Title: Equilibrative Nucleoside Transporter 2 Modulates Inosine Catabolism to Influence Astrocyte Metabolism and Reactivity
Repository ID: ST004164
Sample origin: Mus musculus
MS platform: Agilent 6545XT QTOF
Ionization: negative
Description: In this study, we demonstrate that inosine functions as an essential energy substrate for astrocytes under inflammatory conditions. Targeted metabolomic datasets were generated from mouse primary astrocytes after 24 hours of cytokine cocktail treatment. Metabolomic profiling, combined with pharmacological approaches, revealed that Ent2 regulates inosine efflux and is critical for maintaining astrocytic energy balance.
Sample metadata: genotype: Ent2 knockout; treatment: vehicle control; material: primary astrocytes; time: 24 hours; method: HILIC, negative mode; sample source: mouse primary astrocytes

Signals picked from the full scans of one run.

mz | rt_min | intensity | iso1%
117.0 | 0.13 | 2.7e2 | -
69.0 | 0.27 | 2.7e2 | -
73.0 | 0.35 | 2.9e2 | -
234.0 | 0.36 | 2.7e2 | -
69.0 | 0.41 | 3.4e2 | -
99.0 | 0.47 | 3.4e2 | -
283.3 | 0.56 | 2.8e2 | -
136.9 | 0.59 | 2.9e2 | -
78.9 | 0.67 | 3.0e2 | -
69.0 | 0.68 | 3.5e2 | -
80.9 | 0.77 | 3.5e2 | -
99.0 | 0.77 | 3.3e2 | -
354.0 | 1.24 | 3.6e2 | -
57.0 | 1.27 | 3.5e2 | -
217.0 | 1.34 | 3.3e2 | -
205.0 | 1.50 | 3.0e2 | -
81.0 | 1.51 | 2.9e2 | -
255.2 | 1.53 | 2.7e2 | -
217.0 | 1.55 | 3.3e2 | -
165.0 | 1.58 | 3.1e2 | -
107.0 | 1.69 | 3.0e2 | -
173.0 | 1.70 | 2.5e2 | -
255.2 | 1.71 | 2.9e2 | -
217.0 | 1.76 | 2.9e2 | -
66.0 | 1.85 | 3.5e2 | -
53.0 | 2.01 | 3.0e2 | -
103.0 | 2.14 | 2.8e2 | -
69.0 | 2.15 | 3.6e2 | -
162.8 | 2.15 | 3.6e2 | -
193.0 | 2.21 | 3.1e2 | -
255.2 | 2.31 | 3.2e2 | -
201.0 | 2.39 | 3.6e2 | -
154.9 | 2.41 | 3.4e2 | -
160.1 | 2.47 | 2.6e2 | -
127.0 | 2.48 | 3.6e2 | -
73.0 | 2.51 | 2.5e2 | -
65.0 | 2.56 | 2.7e2 | -
154.9 | 2.64 | 3.2e2 | -
255.2 | 2.71 | 2.5e2 | -
122.0 | 2.73 | 3.6e2 | -
